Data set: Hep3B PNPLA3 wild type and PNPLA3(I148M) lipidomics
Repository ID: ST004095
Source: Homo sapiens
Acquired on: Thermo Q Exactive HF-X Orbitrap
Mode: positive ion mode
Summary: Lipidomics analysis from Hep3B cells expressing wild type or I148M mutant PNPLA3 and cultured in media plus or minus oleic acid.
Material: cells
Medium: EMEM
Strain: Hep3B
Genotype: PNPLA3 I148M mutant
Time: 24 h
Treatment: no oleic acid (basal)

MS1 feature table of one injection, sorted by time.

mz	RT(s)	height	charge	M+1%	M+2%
630.6181	990	1.5e6	1	50	-
791.6896	990	9.5e5	-	-	-
670.6079	990	7.1e5	-	-	-
862.6301	990	5.8e5	1	55	-
820.6622	991	2.2e6	1	62	12
579.5344	992	7.0e6	1	46	10
313.2734	992	6.3e6	1	24	-
635.5009	992	4.7e6	1	47	12
780.6707	992	3.4e6	1	52	18
1211.1099	992	2.3e6	1	83	40
1253.1329	992	1.1e6	1	80	39
678.6505	992	1.0e6	-	-	-
1232.0399	992	9.0e5	1	79	40
1242.0805	993	5.8e6	1	86	41
605.5500	993	4.3e6	1	45	-
339.2891	993	4.3e6	1	23	-
656.5952	993	3.7e6	-	-	-
790.6864	993	3.3e6	-	-	-
830.7072	993	3.1e6	1	56	13
1237.1249	993	1.4e6	1	84	52
854.7071	993	8.1e5	1	58	-
290.2688	993	7.4e5	-	-	-
668.6548	993	6.1e5	-	-	-
1258.0557	993	6.0e5	1	84	40
661.5162	994	3.7e6	1	45	18
965.8639	994	8.1e5	1	66	-
703.6544	994	5.7e5	-	-	-
732.5899	995	5.7e5	1	51	-
826.6308	997	1.4e6	1	49	22
758.6058	998	1.7e6	1	52	-
602.5851	999	6.8e5	-	-	-
580.6025	1000	3.0e6	1	45	-
830.6621	1000	8.7e5	1	49	-
850.6302	1001	1.6e6	1	55	-
684.6502	1001	1.1e6	1	44	-
604.6030	1001	6.2e5	-	-	-
918.6951	1001	5.8e5	1	63	-
1318.2323	1002	7.2e6	1	85	44
686.5849	1002	4.6e6	1	48	12
612.6076	1002	2.6e6	1	48	-
1296.2501	1002	2.2e6	1	91	-
654.6115	1002	1.0e6	1	43	-
676.6715	1002	8.9e5	1	60	-
856.6778	1002	7.8e5	-	-	-
1302.2453	1002	7.5e5	1	79	-
996.7317	1002	6.8e5	1	58	-
706.6818	1002	6.5e5	-	-	-
777.7797	1002	5.8e5	1	50	-
974.7496	1003	6.0e6	1	70	18
264.2683	1003	1.0e6	-	-	-
826.6682	1003	7.2e5	-	-	-
654.6411	1003	7.1e5	1	46	-
956.7387	1003	5.8e5	-	-	-
808.6210	1006	3.3e6	1	48	10
1011.9169	1006	2.5e6	1	82	-
838.6307	1006	2.4e6	1	49	17
989.8618	1006	2.1e6	1	63	22
985.9082	1006	1.4e6	1	39	-
828.6934	1007	5.3e6	1	51	14
947.9111	1007	3.3e6	1	69	23
823.6664	1007	2.5e6	1	54	-
810.6816	1007	2.0e6	1	53	-
851.6735	1007	1.3e6	-	-	-
804.6921	1008	1.3e6	-	-	-
760.6210	1009	6.8e5	1	44	-
838.7116	1011	2.0e6	1	51	18
860.6934	1011	5.8e5	1	58	-
628.5991	1012	2.2e6	1	42	-
650.6568	1012	1.5e6	1	43	-
634.6131	1012	9.6e5	1	35	-
666.6514	1013	6.2e6	1	40	10
660.5689	1013	2.4e6	1	45	14
1266.2012	1013	2.0e6	1	99	41
586.5918	1013	1.2e6	1	49	-
264.2684	1013	7.7e5	-	-	-
656.6336	1014	8.7e5	1	41	-
714.6891	1014	7.6e5	1	57	-
697.6615	1014	7.3e5	1	37	-
674.6449	1015	1.2e6	1	48	-
696.6253	1015	1.0e6	1	38	-
1102.8049	1015	6.0e5	1	70	41
729.6602	1015	2.5e6	-	-	-
1055.2975	1018	3.4e6	1	95	60
1054.2970	1018	3.0e6	-	-	-
892.6793	1018	7.4e5	1	69	-
828.6474	1019	2.1e6	1	59	-
636.6290	1019	1.5e6	1	58	14
1150.8193	1019	5.7e5	1	69	-
751.5637	1022	9.0e5	1	42	-
876.6469	1023	5.4e6	1	58	27
698.6088	1023	6.7e5	-	-	-
703.5678	1023	6.5e5	1	54	-
800.6504	1024	9.0e5	-	-	-
856.7347	1024	7.9e5	1	67	-
614.6220	1024	7.4e5	1	59	-
1482.3014	1025	8.2e5	1	83	-
1624.3861	1025	7.1e5	1	125	-
654.6381	1026	1.6e6	1	58	-
1460.3197	1026	8.1e5	1	107	45
1318.2330	1027	5.6e6	1	99	45
